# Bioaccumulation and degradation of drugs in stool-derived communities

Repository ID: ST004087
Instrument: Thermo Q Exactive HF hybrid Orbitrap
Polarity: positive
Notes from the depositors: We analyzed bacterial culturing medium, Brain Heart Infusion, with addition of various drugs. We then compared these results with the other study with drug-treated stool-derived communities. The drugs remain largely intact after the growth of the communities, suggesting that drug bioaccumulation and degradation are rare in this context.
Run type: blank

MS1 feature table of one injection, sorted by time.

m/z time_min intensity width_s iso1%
333.950 2.68 1.2e5 3 -
194.999 2.68 9.7e4 3 -
171.076 2.68 5.6e4 15 -
178.036 2.68 5.2e4 18 -
140.962 2.68 4.6e4 10 -
251.128 2.68 4.1e4 4 -
107.050 2.68 3.4e4 5 -
113.060 2.68 3.2e4 3 -
282.968 2.69 1.8e5 2 -
287.980 2.69 6.2e4 9 -
180.990 2.70 1.4e5 15 -
118.081 2.70 6.3e4 5 -
159.113 2.70 3.8e4 4 -
209.946 2.70 2.1e5 7 -
132.097 2.70 1.1e5 10 -
168.920 2.70 6.8e4 6 -
224.012 2.70 5.2e4 11 -
521.773 2.70 5.2e4 2 -
174.128 2.70 4.9e4 13 -
217.118 2.70 3.3e4 2 -
261.110 2.70 2.9e4 3 -
104.071 2.71 8.4e5 3 -
138.995 2.71 2.0e5 13 -
207.124 2.71 1.7e5 24 -
203.114 2.71 1.2e5 2 -
214.149 2.71 1.0e5 4 -
355.876 2.71 9.1e4 6 -
164.029 2.71 7.4e4 2 -
287.889 2.71 7.0e4 6 -
357.877 2.71 6.5e4 4 -
121.069 2.71 4.4e4 6 -
119.084 2.71 4.3e4 7 -
81.045 2.71 4.1e4 14 -
73.065 2.71 4.0e4 7 -
175.087 2.71 3.3e4 3 -
90.977 2.72 3.0e5 7 -
304.894 2.72 1.9e5 6 -
97.969 2.72 1.0e5 12 -
134.169 2.72 7.6e4 2 -
197.167 2.72 6.3e4 12 -
201.991 2.72 5.6e4 11 -
118.110 2.72 5.2e4 17 -
565.567 2.72 5.1e4 15 -
228.069 2.72 4.7e4 10 -
309.227 2.72 4.6e4 4 -
363.172 2.72 4.1e4 20 -
61.048 2.72 3.9e4 5 -
153.066 2.72 3.6e4 2 -
199.988 2.72 2.9e4 2 -
198.177 2.72 1.7e5 10 -
328.915 2.72 1.1e5 6 -
190.123 2.72 5.1e4 11 -
303.884 2.72 5.1e4 5 -
112.087 2.72 5.0e4 12 -
184.072 2.72 5.0e4 3 -
157.170 2.72 4.9e4 2 -
242.873 2.72 4.0e4 5 -
277.934 2.72 4.0e4 5 -
134.060 2.72 3.9e4 10 -
282.911 2.72 3.5e4 5 -
212.092 2.72 3.4e4 3 -
354.932 2.72 3.3e4 8 -
384.837 2.72 3.3e4 5 -
156.093 2.73 4.7e5 2 -
104.158 2.73 2.3e5 2 -
77.039 2.73 1.5e5 2 -
196.121 2.73 7.2e4 10 -
141.983 2.73 6.6e4 22 -
263.900 2.73 4.0e4 2 -
213.209 2.73 3.2e4 5 -
213.215 2.74 5.0e4 12 -
332.893 2.74 4.8e4 6 -
165.091 2.74 4.1e4 6 -
418.786 2.74 3.9e4 5 -
184.889 2.74 3.5e4 5 -
213.077 2.74 3.4e4 4 -
196.942 2.74 3.3e4 5 -
145.122 2.74 3.2e4 6 -
211.062 2.74 2.7e4 4 -
150.128 2.74 2.6e4 5 -
223.988 2.74 1.5e5 9 -
233.229 2.74 1.1e5 2 -
199.975 2.74 8.8e4 7 -
214.109 2.74 8.8e4 6 -
196.155 2.74 6.9e4 16 -
83.086 2.74 6.6e4 13 -
181.134 2.74 5.9e4 28 -
368.885 2.74 5.5e4 5 -
283.876 2.74 4.6e4 4 -
254.949 2.74 4.4e4 5 -
95.086 2.74 4.0e4 12 -
171.138 2.74 3.9e4 4 -
221.138 2.74 3.9e4 7 -
165.102 2.74 3.8e4 5 -
150.027 2.74 3.6e4 7 -
167.107 2.74 3.5e4 5 -
310.222 2.74 3.3e4 2 -
75.056 2.74 2.9e4 5 -
205.097 2.74 2.7e4 3 -
172.956 2.75 1.5e5 12 -
277.910 2.75 1.2e5 7 -
91.055 2.75 1.1e5 2 -
328.892 2.75 6.2e4 7 -
226.012 2.75 5.7e4 3 -
165.137 2.75 4.9e4 10 -
128.951 2.75 4.8e4 5 -
116.090 2.75 4.6e4 5 -
314.941 2.75 4.4e4 5 -
294.939 2.75 4.0e4 4 -
230.114 2.75 3.7e4 2 -
251.889 2.75 3.5e4 4 -
238.907 2.76 7.8e4 6 -
174.953 2.76 6.2e4 11 -
236.939 2.76 6.1e4 6 -
470.812 2.76 6.1e4 13 -
163.124 2.76 5.1e4 3 -
220.891 2.76 4.7e4 5 -
158.961 2.76 4.5e4 5 -
119.086 2.76 3.9e4 5 -
60.081 2.76 3.8e4 4 -
262.907 2.76 3.7e4 4 -
146.118 2.76 2.5e4 3 -
226.951 2.77 1.2e5 6 -
261.917 2.77 1.1e5 6 -
214.144 2.77 1.1e5 3 -
372.882 2.77 6.3e4 5 -
535.839 2.77 5.8e4 4 -
492.816 2.77 5.0e4 7 -
176.066 2.77 4.8e4 5 -
236.957 2.77 4.7e4 6 -
511.838 2.77 4.0e4 3 -
305.899 2.77 3.9e4 6 -
495.814 2.77 3.7e4 7 -
160.097 2.77 3.4e4 3 -
184.133 2.77 3.0e4 5 -
288.879 2.77 2.8e4 4 -
173.097 2.77 1.1e5 2 -
154.990 2.77 1.1e5 15 -
252.144 2.77 8.8e4 2 -
193.930 2.77 6.7e4 5 -
330.916 2.77 4.0e4 5 -
182.990 2.77 3.9e4 2 -
123.092 2.77 3.9e4 18 -
201.976 2.77 3.8e4 5 -
210.170 2.77 3.2e4 4 -
132.096 2.78 1.3e5 7 -
236.907 2.78 7.2e4 6 -
166.053 2.78 5.4e4 4 -
163.095 2.78 4.1e4 13 -
219.157 2.78 3.8e4 7 -
142.098 2.78 3.7e4 5 -
356.280 2.78 3.2e4 7 -
169.122 2.78 2.9e4 5 -
100.076 2.79 9.1e5 4 -
196.086 2.79 2.9e5 2 -
225.169 2.79 1.7e5 2 -
196.072 2.79 1.4e5 2 -
196.161 2.79 1.3e5 25 -
132.097 2.79 1.2e5 2 -
348.070 2.79 1.0e5 3 -
200.996 2.79 5.2e4 12 -
150.014 2.79 5.1e4 2 -
191.082 2.79 3.5e4 5 -
151.102 2.79 3.6e5 2 -
230.976 2.79 3.4e5 2 -
134.074 2.79 2.6e5 3 -
252.957 2.79 1.2e5 2 -
232.976 2.79 5.7e4 2 -
182.092 2.79 4.7e4 5 -
155.107 2.79 4.6e4 6 -
208.191 2.79 3.9e4 2 -
213.113 2.79 3.3e4 2 -
174.090 2.80 7.3e5 2 -
280.092 2.80 3.8e5 2 -
89.076 2.80 2.0e5 2 -
204.015 2.80 1.9e5 2 -
244.129 2.80 1.6e5 2 -
77.040 2.80 1.5e5 4 -
214.148 2.80 1.5e5 5 -
88.070 2.80 1.4e5 2 -
282.947 2.80 1.4e5 2 -
273.050 2.80 1.4e5 2 -
147.076 2.80 1.2e5 2 -
198.124 2.80 8.0e4 4 -
323.974 2.80 6.1e4 2 -
129.139 2.80 6.0e4 5 -
198.965 2.80 4.9e4 2 -
238.180 2.80 2.7e4 5 -
147.113 2.81 8.9e5 2 6
271.050 2.81 6.6e5 2 -
108.063 2.81 5.9e5 2 -
293.031 2.81 5.2e5 2 -
106.050 2.81 3.8e5 5 -
208.994 2.81 3.7e5 2 -
260.197 2.81 3.0e5 2 -
86.080 2.81 2.5e5 2 -
288.203 2.81 2.3e5 3 -
270.042 2.81 2.0e5 2 -
401.093 2.81 1.6e5 2 -
260.965 2.81 1.5e5 2 -
198.169 2.81 1.1e5 2 -
207.986 2.81 9.7e4 3 -
365.106 2.81 9.7e4 3 -
210.994 2.81 7.9e4 2 -
192.024 2.81 7.4e4 5 -
269.161 2.81 6.6e4 2 -
62.058 2.81 6.5e4 2 -
171.077 2.81 5.9e4 11 -
160.023 2.81 5.7e4 21 -
115.076 2.81 4.4e4 24 -
337.172 2.81 4.3e4 2 -
301.992 2.81 4.2e4 2 -
198.236 2.81 3.8e4 22 -
118.078 2.81 3.5e4 7 -
87.064 2.81 8.2e5 1 -
313.060 2.81 4.0e5 2 -
335.042 2.81 2.6e5 2 -
155.043 2.81 1.8e5 2 -
229.129 2.81 1.3e5 2 -
139.050 2.81 8.3e4 5 -
216.138 2.81 6.5e4 10 -
246.156 2.81 5.9e4 2 -
325.087 2.81 5.9e4 2 -
173.129 2.81 4.5e4 11 -
131.053 2.81 4.2e4 3 -
123.081 2.81 4.0e4 21 -
92.071 2.81 3.8e4 4 -
150.073 2.82 8.5e5 2 -
105.074 2.82 7.3e5 2 -
86.057 2.82 5.3e5 2 -
173.061 2.82 3.2e5 2 -
355.071 2.82 2.2e5 2 -
345.115 2.82 1.3e5 2 -
367.097 2.82 1.0e5 2 -
397.219 2.82 9.0e4 3 -
230.114 2.82 8.5e4 2 -
245.186 2.82 5.1e4 5 -
195.043 2.83 7.3e5 2 -
146.165 2.83 6.4e5 8 10
377.053 2.83 2.7e5 2 -
293.020 2.83 1.7e5 2 -
198.177 2.83 1.6e5 2 -
324.958 2.83 1.5e5 2 -
132.063 2.83 1.5e5 2 -
168.077 2.83 1.2e5 4 -
251.004 2.83 1.1e5 2 -
189.087 2.83 1.1e5 2 -
205.129 2.83 7.1e4 2 -
174.087 2.83 6.8e4 3 -
153.066 2.83 5.0e4 5 -
268.007 2.83 4.8e4 2 -
97.065 2.83 3.9e4 5 -
344.002 2.83 3.4e4 2 -
80.021 2.83 2.6e4 3 -
183.147 2.83 2.5e5 2 -
246.025 2.83 2.3e5 2 -
272.986 2.83 1.7e5 2 -
302.976 2.83 1.2e5 2 -
294.968 2.83 1.0e5 2 -
217.025 2.83 7.1e4 2 -
166.120 2.83 6.5e4 2 -
235.154 2.83 5.6e4 24 -
149.117 2.83 5.5e4 5 -
271.979 2.83 5.3e4 3 -
177.149 2.83 3.8e4 2 -
109.102 2.83 3.6e4 4 -
145.097 2.83 2.6e4 4 -
132.108 2.84 1.1e5 13 -
74.024 2.84 5.4e4 8 -
142.004 2.84 5.4e4 5 -
495.814 2.84 4.1e4 6 -
224.012 2.84 4.0e4 2 -
232.114 2.84 3.9e4 7 -
211.108 2.84 3.9e4 5 -
214.080 2.85 2.4e5 12 -
277.910 2.85 5.8e4 3 -
215.139 2.85 5.3e4 10 -
363.172 2.85 4.5e4 7 -
335.125 2.85 4.2e4 5 -
95.086 2.85 4.2e4 6 -
165.114 2.85 3.5e4 5 -
492.817 2.85 3.4e4 6 -
170.027 2.85 3.3e4 3 -
209.946 2.86 1.5e5 5 -
132.096 2.86 1.2e5 10 -
304.894 2.86 1.1e5 5 -
167.013 2.86 8.3e4 9 -
328.916 2.86 6.9e4 5 -
168.920 2.86 5.2e4 5 -
287.889 2.86 5.0e4 4 -
314.941 2.86 3.4e4 2 -
90.977 2.86 2.1e5 5 -
512.822 2.86 7.7e4 16 -
169.978 2.86 6.9e4 7 -
236.939 2.86 6.5e4 3 -
199.975 2.86 6.4e4 4 -
226.952 2.86 6.3e4 4 -
151.035 2.86 5.1e4 6 -
201.991 2.86 4.4e4 4 -
238.908 2.86 4.4e4 3 -
128.951 2.86 4.2e4 6 -
228.069 2.86 3.9e4 4 -
309.227 2.86 3.3e4 4 -
214.070 2.87 9.1e4 10 -
206.152 2.87 6.5e4 2 -
142.004 2.87 6.1e4 6 -
152.128 2.87 5.9e4 4 -
105.034 2.87 4.5e4 8 -
360.150 2.87 4.3e4 3 -
310.860 2.87 4.2e4 6 -
198.133 2.87 4.1e4 20 -
191.082 2.87 3.9e4 5 -
139.963 2.87 3.8e4 7 -
174.953 2.87 3.3e4 3 -
149.071 2.87 3.3e4 3 -
304.926 2.87 2.8e4 3 -
140.082 2.87 2.7e4 2 -
494.812 2.88 1.9e5 17 -
236.998 2.88 1.3e5 15 -
132.108 2.88 1.3e5 11 -
274.187 2.88 8.3e4 5 -
200.996 2.88 4.8e4 5 -
287.980 2.88 4.1e4 4 -
277.934 2.88 4.0e4 2 -
253.180 2.88 4.0e4 3 -
182.990 2.88 3.8e4 4 -
305.900 2.88 3.8e4 2 -
261.918 2.88 2.3e5 6 -
184.073 2.88 2.1e5 3 -
69.045 2.88 4.0e4 4 -
283.876 2.88 3.0e4 3 -
242.873 2.89 7.9e4 5 -
167.082 2.89 5.5e4 21 -
251.889 2.89 3.9e4 4 -
356.898 2.89 3.4e4 2 -
188.107 2.89 3.1e4 2 -
167.107 2.89 2.6e4 4 -
164.930 2.90 2.3e5 6 -
117.091 2.90 5.2e4 30 -
338.342 2.90 5.1e4 20 -
196.183 2.90 5.0e4 4 -
246.181 2.90 4.7e4 4 -
98.097 2.90 4.7e4 9 -
104.107 2.90 4.2e4 6 -
107.049 2.90 3.5e4 5 -
165.102 2.90 3.4e4 7 -
179.143 2.90 3.4e4 4 -
169.061 2.90 3.3e4 4 -
212.149 2.90 3.0e4 3 -
134.045 2.90 5.7e5 4 -
178.009 2.90 9.2e4 3 -
178.059 2.90 8.5e4 4 -
307.923 2.90 6.8e4 2 -
238.952 2.90 6.8e4 6 -
119.086 2.90 4.5e4 4 -
537.536 2.90 4.5e4 2 -
141.004 2.90 3.7e4 3 -
126.092 2.90 3.5e4 5 -
218.984 2.90 2.9e4 2 -
82.066 2.90 2.9e4 4 -
89.060 2.91 4.4e5 45 -
220.891 2.91 9.5e4 7 -
214.070 2.91 7.1e4 2 -
211.941 2.91 6.5e4 3 -
362.832 2.91 6.4e4 2 -
181.097 2.91 5.7e4 7 -
189.160 2.91 5.1e4 3 -
106.087 2.91 5.0e4 5 -
120.091 2.91 4.5e4 12 -
166.091 2.91 4.3e4 3 -
232.961 2.91 3.6e4 2 -
174.128 2.91 3.5e4 4 -
171.138 2.91 3.2e4 6 -
262.907 2.92 3.2e5 3 -
77.040 2.92 1.7e5 6 -
392.822 2.92 1.2e5 3 -
690.342 2.92 1.1e5 3 105
88.040 2.92 1.0e5 7 -
272.863 2.92 9.1e4 2 -
646.661 2.92 8.3e4 2 99
157.135 2.92 7.7e4 2 -
293.907 2.92 7.0e4 3 -
263.918 2.92 6.4e4 4 -
197.168 2.92 6.2e4 2 -
192.087 2.92 5.5e4 15 -
151.062 2.92 4.7e4 4 -
265.239 2.92 4.1e4 5 -
197.092 2.92 3.9e4 3 -
177.149 2.92 3.6e4 4 -
291.907 2.92 4.6e5 3 -
332.934 2.92 2.6e5 3 -
240.925 2.92 2.4e5 3 -
370.840 2.92 2.3e5 2 -
313.889 2.92 2.3e5 4 -
348.858 2.92 1.8e5 2 -
193.930 2.92 1.6e5 6 -
411.866 2.92 1.6e5 2 -
174.088 2.92 1.1e5 2 -
268.104 2.92 1.0e5 4 -
360.884 2.92 9.3e4 2 -
